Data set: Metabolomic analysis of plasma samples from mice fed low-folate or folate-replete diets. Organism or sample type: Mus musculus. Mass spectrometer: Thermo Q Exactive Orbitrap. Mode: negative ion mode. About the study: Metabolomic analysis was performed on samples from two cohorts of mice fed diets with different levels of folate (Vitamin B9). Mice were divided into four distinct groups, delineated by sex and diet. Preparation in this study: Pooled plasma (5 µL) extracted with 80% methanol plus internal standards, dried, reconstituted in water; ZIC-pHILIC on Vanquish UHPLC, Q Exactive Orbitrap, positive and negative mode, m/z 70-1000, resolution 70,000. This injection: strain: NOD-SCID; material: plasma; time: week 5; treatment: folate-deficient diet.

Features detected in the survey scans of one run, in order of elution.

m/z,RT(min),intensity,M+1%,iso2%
262.784,8.71,4.4e4,-,-
160.842,8.73,2.4e5,-,-
162.839,8.73,1.9e5,-,-
250.094,8.73,1.5e5,-,-
217.019,8.73,1.5e5,-,-
217.021,8.73,1.4e5,-,-
117.019,8.73,1.1e5,-,-
150.887,8.73,1.0e5,-,-
136.892,8.73,9.5e4,-,-
303.120,8.73,8.5e4,-,-
172.143,8.73,4.1e4,-,-
197.068,8.73,3.1e4,-,-
403.083,8.74,1.1e5,-,-
154.869,8.74,8.5e4,-,-
211.974,8.74,6.9e4,-,-
418.967,8.74,6.6e4,-,-
164.836,8.74,6.5e4,-,-
116.035,8.74,5.4e4,-,-
135.895,8.74,5.4e4,-,-
216.946,8.74,5.3e4,-,-
186.115,8.74,5.0e4,-,-
116.960,8.74,4.6e4,-,-
285.034,8.74,4.5e4,-,-
105.019,8.74,3.6e4,-,-
102.020,8.74,3.4e4,-,-
136.992,8.74,2.9e4,-,-
217.808,8.76,6.3e4,-,-
340.989,8.76,5.0e4,-,-
178.823,8.76,4.1e4,-,-
176.830,8.76,3.6e4,-,-
175.997,8.76,3.6e4,-,-
275.000,8.78,1.9e5,-,-
425.065,8.78,1.8e5,-,-
215.019,8.78,1.3e5,-,-
276.997,8.78,7.7e4,-,-
218.807,8.78,7.4e4,-,-
427.061,8.78,6.7e4,-,-
175.829,8.78,6.4e4,-,-
483.023,8.78,5.0e4,-,-
217.114,8.78,5.0e4,-,-
167.108,8.78,4.2e4,-,-
397.081,8.78,3.8e4,-,-
78.967,8.78,3.4e4,-,-
192.024,8.78,2.8e4,-,-
218.811,8.80,1.2e5,-,-
888.321,8.80,8.5e4,-,-
257.034,8.80,6.1e4,-,-
201.802,8.80,6.0e4,-,-
224.013,8.80,5.8e4,-,-
116.973,8.80,5.8e4,-,-
278.982,8.80,5.1e4,-,-
82.954,8.80,4.8e4,-,-
220.812,8.80,3.8e4,-,-
92.022,8.80,3.6e4,-,-
128.973,8.80,3.1e4,-,-
130.970,8.80,2.9e4,-,-
118.970,8.80,2.7e4,-,-
257.820,8.82,1.4e5,-,-
255.822,8.82,1.1e5,-,-
83.014,8.82,8.1e4,-,-
870.591,8.82,6.7e4,-,-
200.042,8.82,6.0e4,-,-
96.009,8.82,5.3e4,-,-
154.088,8.82,2.9e4,-,-
176.010,8.84,2.5e5,-,-
253.915,8.84,1.3e5,-,-
251.918,8.84,1.2e5,-,-
259.092,8.84,8.3e4,-,-
171.835,8.84,7.6e4,-,-
255.913,8.84,7.6e4,-,-
178.007,8.84,7.1e4,-,-
424.068,8.84,6.2e4,-,-
888.020,8.84,5.8e4,-,-
217.119,8.84,3.8e4,-,-
211.098,8.84,3.7e4,-,-
113.061,8.84,3.7e4,-,-
185.013,8.84,3.4e4,-,-
200.054,8.86,1.4e5,-,-
379.070,8.86,1.3e5,-,-
212.055,8.86,8.3e4,-,-
159.067,8.86,6.7e4,-,-
215.812,8.86,5.9e4,-,-
329.139,8.86,5.7e4,-,-
217.812,8.86,4.7e4,-,-
146.025,8.86,4.4e4,-,-
323.080,8.88,2.7e5,-,-
139.007,8.88,1.9e5,-,-
305.104,8.88,1.2e5,-,-
347.076,8.88,7.0e4,-,-
215.016,8.88,6.7e4,-,-
219.809,8.88,5.4e4,-,-
378.074,8.88,4.1e4,-,-
141.092,8.88,3.2e4,-,-
271.102,8.90,2.1e5,-,-
303.125,8.90,1.8e5,-,-
74.025,8.90,1.4e5,-,-
887.821,8.90,1.3e5,-,-
328.117,8.90,9.0e4,-,-
311.111,8.90,4.9e4,-,-
282.252,8.90,4.5e4,-,-
365.151,8.90,4.4e4,-,-
236.106,8.90,4.3e4,-,-
256.096,8.92,2.3e5,-,-
212.021,8.92,9.2e4,-,-
83.014,8.92,9.1e4,-,-
226.049,8.92,4.6e4,-,-
221.032,8.92,4.3e4,-,-
115.004,8.92,3.3e4,-,-
222.809,8.92,3.0e4,-,-
177.041,8.94,2.2e5,-,-
197.022,8.94,1.9e5,-,-
137.036,8.94,1.1e5,-,-
292.073,8.94,1.0e5,-,-
162.077,8.94,8.5e4,-,-
136.052,8.94,8.2e4,-,-
170.119,8.94,5.3e4,-,-
324.083,8.94,4.0e4,-,-
514.059,8.94,3.9e4,-,-
112.041,8.94,3.8e4,-,-
437.989,8.94,3.5e4,-,-
394.093,8.94,3.5e4,-,-
78.967,8.94,3.1e4,-,-
188.021,8.96,2.9e5,-,-
242.080,8.96,2.6e5,-,-
162.070,8.96,1.9e5,-,-
155.060,8.96,1.8e5,-,-
112.052,8.96,1.6e5,-,-
152.044,8.96,1.4e5,-,-
190.018,8.96,8.7e4,-,-
322.083,8.96,7.1e4,-,-
842.561,8.96,6.3e4,-,-
331.114,8.96,6.2e4,-,-
341.073,8.96,5.0e4,-,-
494.202,8.96,4.7e4,-,-
377.003,8.96,4.5e4,-,-
304.028,8.96,2.8e4,-,-
387.166,8.98,2.7e5,-,-
436.166,8.98,1.8e5,-,-
439.149,8.98,1.7e5,-,-
316.126,8.98,1.0e5,-,-
299.025,8.98,8.1e4,-,-
305.096,8.98,6.2e4,-,-
540.217,8.98,5.0e4,-,-
221.183,8.98,4.8e4,-,-
118.041,8.98,4.1e4,-,-
92.022,8.98,3.7e4,-,-
323.088,8.98,3.5e4,-,-
323.099,8.98,2.9e4,-,-
807.292,9.00,1.5e5,-,-
343.138,9.00,1.5e5,-,-
520.157,9.00,1.4e5,-,-
352.094,9.00,1.3e5,-,-
299.088,9.00,9.9e4,-,-
118.080,9.00,6.5e4,-,-
436.082,9.00,6.3e4,-,-
460.166,9.00,5.3e4,-,-
227.093,9.00,4.6e4,-,-
673.213,9.00,4.5e4,-,-
519.161,9.00,4.0e4,-,-
218.041,9.00,3.8e4,-,-
183.103,9.00,3.7e4,-,-
154.012,9.00,3.7e4,-,-
85.009,9.00,3.5e4,-,-
212.066,9.02,2.5e5,-,-
224.066,9.02,2.1e5,-,-
99.009,9.02,1.2e5,-,-
110.072,9.02,9.6e4,-,-
156.067,9.02,7.2e4,-,-
198.050,9.02,5.3e4,-,-
452.140,9.02,4.5e4,-,-
282.252,9.02,4.0e4,-,-
283.102,9.02,3.8e4,-,-
181.087,9.02,3.6e4,-,-
155.069,9.02,3.4e4,-,-
92.048,9.03,1.5e5,-,-
268.104,9.03,1.1e5,-,-
316.116,9.03,7.5e4,-,-
113.036,9.03,3.8e4,-,-
396.096,9.03,3.6e4,-,-
894.591,9.03,2.9e4,-,-
83.014,9.05,1.4e5,-,-
807.019,9.05,1.0e5,-,-
216.810,9.05,9.0e4,-,-
211.084,9.05,5.6e4,-,-
244.119,9.05,4.3e4,-,-
74.994,9.05,3.5e4,-,-
80.965,9.07,2.8e5,-,-
215.025,9.07,1.9e5,-,-
116.929,9.07,7.4e4,-,-
161.010,9.07,7.4e4,-,-
222.805,9.07,6.5e4,-,-
319.107,9.07,6.4e4,-,-
541.071,9.07,6.0e4,-,-
127.077,9.07,3.6e4,-,-
169.124,9.07,3.3e4,-,-
277.033,9.07,3.2e4,-,-
100.041,9.07,3.0e4,-,-
124.041,9.07,2.9e4,-,-
176.044,9.09,1.9e5,-,-
462.098,9.09,1.2e5,-,-
215.056,9.09,8.7e4,-,-
125.018,9.09,7.6e4,-,-
185.056,9.09,7.4e4,-,-
285.027,9.09,7.1e4,-,-
401.076,9.11,2.0e5,-,-
390.145,9.11,8.9e4,-,-
367.289,9.11,5.6e4,-,-
347.076,9.11,5.0e4,-,-
300.113,9.11,4.2e4,-,-
132.067,9.11,3.8e4,-,-
153.017,9.13,1.8e5,-,-
139.985,9.13,1.3e5,-,-
242.052,9.13,9.2e4,-,-
284.030,9.13,8.8e4,-,-
367.075,9.13,7.4e4,-,-
269.088,9.13,7.2e4,-,-
187.062,9.13,6.7e4,-,-
131.046,9.13,6.3e4,-,-
158.127,9.13,5.1e4,-,-
187.098,9.13,4.4e4,-,-
214.073,9.13,4.2e4,-,-
284.268,9.13,3.8e4,-,-
149.046,9.15,2.1e5,-,-
118.981,9.15,1.7e5,-,-
141.017,9.15,1.6e5,-,-
125.025,9.15,1.5e5,-,-
307.085,9.15,1.4e5,-,-
363.004,9.15,1.2e5,-,-
73.030,9.15,1.2e5,-,-
220.808,9.15,1.2e5,-,-
427.073,9.15,1.0e5,-,-
284.034,9.15,1.0e5,-,-
794.230,9.15,9.4e4,51,-
261.060,9.15,8.9e4,-,-
299.099,9.15,7.9e4,-,-
214.811,9.15,7.3e4,-,-
127.021,9.15,7.2e4,-,-
141.005,9.15,6.7e4,-,-
381.102,9.15,6.1e4,-,-
298.990,9.15,5.6e4,-,-
110.025,9.15,5.4e4,-,-
384.121,9.15,4.9e4,-,-
209.024,9.15,4.6e4,-,-
633.135,9.15,4.4e4,-,-
155.072,9.15,3.5e4,-,-
170.083,9.15,3.5e4,-,-
205.053,9.17,2.2e5,-,-
169.099,9.17,1.8e5,-,-
75.009,9.17,1.3e5,-,-
523.061,9.17,1.2e5,-,-
239.023,9.17,1.2e5,-,-
148.991,9.17,1.1e5,-,-
72.993,9.17,1.0e5,-,-
97.030,9.17,8.9e4,-,-
221.013,9.17,8.0e4,-,-
91.778,9.17,7.3e4,-,-
201.038,9.17,6.7e4,-,-
437.989,9.17,5.6e4,-,-
248.058,9.17,5.3e4,-,-
217.812,9.17,4.9e4,-,-
314.099,9.17,3.7e4,-,-
83.014,9.19,1.5e5,-,-
385.117,9.19,1.5e5,-,-
247.130,9.19,1.0e5,-,-
249.047,9.19,8.4e4,-,-
278.982,9.19,7.6e4,-,-
349.163,9.19,7.5e4,-,-
247.064,9.19,6.4e4,-,-
72.017,9.19,6.0e4,-,-
625.149,9.19,5.6e4,-,-
231.088,9.19,5.0e4,-,-
324.119,9.19,4.8e4,-,-
465.305,9.19,4.8e4,-,-
220.812,9.19,4.5e4,-,-
280.979,9.19,4.3e4,-,-
234.042,9.19,3.8e4,-,-
88.004,9.19,3.3e4,-,-
367.087,9.21,2.2e5,-,-
187.109,9.21,1.5e5,-,-
554.160,9.21,1.4e5,-,-
213.050,9.21,8.8e4,-,-
300.120,9.21,7.5e4,-,-
366.920,9.21,7.3e4,-,-
227.053,9.21,6.7e4,-,-
211.098,9.21,5.1e4,-,-
155.108,9.21,5.0e4,-,-
164.072,9.21,4.5e4,-,-
137.105,9.21,3.8e4,-,-
77.970,9.21,3.3e4,-,-
325.185,9.21,2.8e4,-,-
367.082,9.23,2.9e5,-,-
322.114,9.23,1.2e5,-,-
887.563,9.23,7.3e4,-,-
227.093,9.23,7.0e4,-,-
189.077,9.23,6.2e4,-,-
329.097,9.23,6.0e4,-,-
231.099,9.23,6.0e4,-,-
548.061,9.23,6.0e4,-,-
145.098,9.23,5.2e4,-,-
235.032,9.23,5.1e4,-,-
159.078,9.23,4.9e4,-,-
221.155,9.23,4.7e4,-,-
239.060,9.23,4.5e4,-,-
154.088,9.23,3.7e4,-,-
108.013,9.25,3.2e5,-,-
288.076,9.25,2.6e5,-,-
535.157,9.25,1.9e5,-,-
438.985,9.25,1.7e5,-,-
385.093,9.25,1.6e5,-,-
140.072,9.25,1.3e5,-,-
417.189,9.25,9.8e4,-,-
265.148,9.25,7.9e4,-,-
227.794,9.25,7.4e4,-,-
236.106,9.25,6.4e4,-,-
495.164,9.25,6.3e4,-,-
365.136,9.25,4.1e4,-,-
356.150,9.27,2.8e5,-,-
225.796,9.27,2.7e5,-,-
481.165,9.27,1.8e5,-,-
125.036,9.27,1.5e5,-,-
403.103,9.27,1.4e5,-,-
329.088,9.27,1.3e5,-,-
187.073,9.27,1.2e5,-,-
203.021,9.27,1.2e5,-,-
276.064,9.27,1.1e5,-,-
529.059,9.27,8.5e4,-,-
183.018,9.27,7.7e4,-,-
261.055,9.27,7.3e4,-,-
168.015,9.27,7.1e4,-,-
215.056,9.27,6.8e4,-,-
473.240,9.27,6.6e4,-,-
357.078,9.27,6.6e4,-,-
207.037,9.27,5.7e4,-,-
84.009,9.27,5.5e4,-,-
238.128,9.27,5.0e4,-,-
238.987,9.27,4.8e4,-,-
188.057,9.27,4.3e4,-,-
331.125,9.27,4.2e4,-,-
227.104,9.27,4.0e4,-,-
199.098,9.27,3.8e4,-,-
139.007,9.29,3.1e5,-,-
109.041,9.29,2.9e5,-,-
79.957,9.29,2.3e5,-,-
175.025,9.29,1.6e5,-,-
459.170,9.29,1.5e5,-,-
124.000,9.29,1.4e5,-,-
227.065,9.29,1.1e5,-,-
174.017,9.29,1.0e5,-,-
146.046,9.29,8.9e4,-,-
503.147,9.29,8.2e4,-,-
397.005,9.29,7.1e4,-,-
364.038,9.29,5.9e4,-,-
281.028,9.29,5.8e4,-,-
101.072,9.29,4.9e4,-,-
627.223,9.29,4.0e4,-,-
203.093,9.29,3.3e4,-,-
86.025,9.29,3.3e4,-,-
309.110,9.30,3.2e5,-,-
432.130,9.30,1.6e5,-,-
145.016,9.30,1.2e5,-,-
142.999,9.30,1.1e5,-,-
191.057,9.30,9.9e4,-,-
514.102,9.30,8.5e4,-,-
436.114,9.30,6.4e4,-,-
188.104,9.30,6.1e4,-,-
845.580,9.30,4.5e4,-,-
291.132,9.30,4.3e4,-,-
282.252,9.30,4.3e4,-,-
261.150,9.30,4.1e4,-,-
524.201,9.30,3.5e4,-,-
460.026,9.30,3.4e4,-,-
124.014,9.32,2.7e5,-,-
124.002,9.32,2.2e5,-,-
321.081,9.32,2.0e5,-,-
202.072,9.32,1.8e5,-,-
460.110,9.32,1.8e5,-,-
308.033,9.32,1.1e5,-,-
314.041,9.32,8.8e4,-,-
217.072,9.32,6.6e4,-,-
166.018,9.32,6.5e4,-,-
458.126,9.32,5.2e4,-,-
116.036,9.32,4.5e4,-,-
158.127,9.32,4.3e4,-,-
185.042,9.32,3.6e4,-,-
259.013,9.32,3.5e4,-,-
286.061,9.34,2.5e5,-,-
439.056,9.34,2.4e5,12,-
438.116,9.34,8.7e4,-,-
482.093,9.34,8.1e4,-,-
508.004,9.34,6.8e4,-,-
184.062,9.34,6.5e4,-,-
586.053,9.34,6.1e4,-,-
201.020,9.34,5.3e4,-,-
454.093,9.34,4.7e4,-,-
433.039,9.34,4.5e4,-,-
319.079,9.34,3.4e4,-,-
255.009,9.34,3.2e4,-,-
133.015,9.34,3.1e4,-,-
307.068,9.34,2.8e4,-,-
221.801,9.36,3.2e5,-,-
